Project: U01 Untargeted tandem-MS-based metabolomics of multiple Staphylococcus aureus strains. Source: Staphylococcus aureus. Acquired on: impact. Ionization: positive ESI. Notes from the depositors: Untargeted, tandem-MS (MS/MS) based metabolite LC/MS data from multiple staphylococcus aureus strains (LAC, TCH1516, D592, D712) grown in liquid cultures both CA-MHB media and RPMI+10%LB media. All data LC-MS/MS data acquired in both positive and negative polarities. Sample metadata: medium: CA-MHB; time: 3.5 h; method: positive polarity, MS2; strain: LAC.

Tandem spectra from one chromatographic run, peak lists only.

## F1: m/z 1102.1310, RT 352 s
227.101	24
245.113	8
344.180	100
345.183	18
365.216	11
472.238	10
583.326	30
584.324	11
594.319	12
926.499	36
927.498	21
928.506	8
990.547	11
991.047	15
1032.615	9
1083.551	31
1084.556	22
1085.562	8

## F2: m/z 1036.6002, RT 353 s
199.107	7
227.103	20
229.118	9
245.115	5
326.169	5
342.180	7
344.181	100
345.184	20
455.265	8
472.239	8
583.326	26
584.329	10
638.355	5
751.436	7
926.502	27
927.502	15
928.501	6
1032.617	6

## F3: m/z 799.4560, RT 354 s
169.134	24
183.148	31
199.109	29
211.145	62
227.103	48
229.116	30
229.155	45
245.131	23
263.139	46
310.215	29
344.181	92
360.190	100
361.192	22
409.285	26
455.264	22
473.274	28
583.318	34
671.414	23

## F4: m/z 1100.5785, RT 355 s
227.101	5
229.154	5
245.119	7
337.221	6
344.182	24
345.185	5
365.216	9
475.223	5
583.322	7
584.324	5
609.346	5
719.339	6
926.499	9
1055.560	7
1083.549	100
1084.554	60
1085.556	19
1086.556	5

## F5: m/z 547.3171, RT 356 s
120.079	14
140.141	14
195.112	16
217.132	16
239.213	40
240.213	6
245.114	100
246.113	10
261.158	6
267.207	19
314.186	7
342.182	62
343.186	16
358.210	10
427.271	20
455.266	36
456.267	13
472.289	14

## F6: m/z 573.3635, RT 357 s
136.076	5
154.158	39
172.115	6
197.134	5
204.137	89
205.138	16
217.129	5
229.153	48
230.157	8
310.081	7
311.080	5
317.184	4
317.220	100
318.225	21
319.227	4
345.215	14

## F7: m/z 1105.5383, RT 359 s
215.143	2
227.101	3
229.151	5
230.164	2
344.183	9
472.233	2
583.328	3
638.354	2
677.369	2
926.500	3
927.487	2
992.055	2
1057.566	2
1084.560	9
1085.567	10
1086.565	3
1103.568	2
1105.532	100

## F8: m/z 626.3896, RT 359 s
140.144	8
183.148	33
206.057	12
211.143	26
229.154	9
239.212	23
263.138	64
264.141	10
267.205	11
273.132	38
274.139	8
301.127	29
326.210	10
360.190	89
361.195	17
398.183	9
623.032	100
624.032	30

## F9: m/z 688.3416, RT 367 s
116.069	9
183.148	51
211.143	49
212.146	5
229.157	12
250.062	8
268.073	27
326.209	27
335.148	100
336.155	26
363.146	59
364.146	19
460.196	14
461.199	6

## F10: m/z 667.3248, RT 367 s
264.114	42
265.118	5
292.109	46
293.114	10
295.163	8
333.163	6
437.194	20
438.194	6
473.279	8
540.005	5
622.028	100
623.034	13

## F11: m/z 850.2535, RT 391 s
167.053	7
223.064	27
281.051	15
285.008	21
299.062	32
341.017	21
342.017	12
355.069	100
356.069	33
357.069	14
359.026	30
360.024	8
361.022	8
371.099	29
372.096	10
429.087	32
430.090	15
445.123	13

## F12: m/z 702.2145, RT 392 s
223.063	50
224.066	9
225.043	20
266.998	13
281.050	21
285.009	22
299.062	38
300.062	8
341.016	25
355.070	100
356.069	37
357.069	16
359.029	38
360.029	10
371.101	22
429.086	23
430.088	13
445.120	8
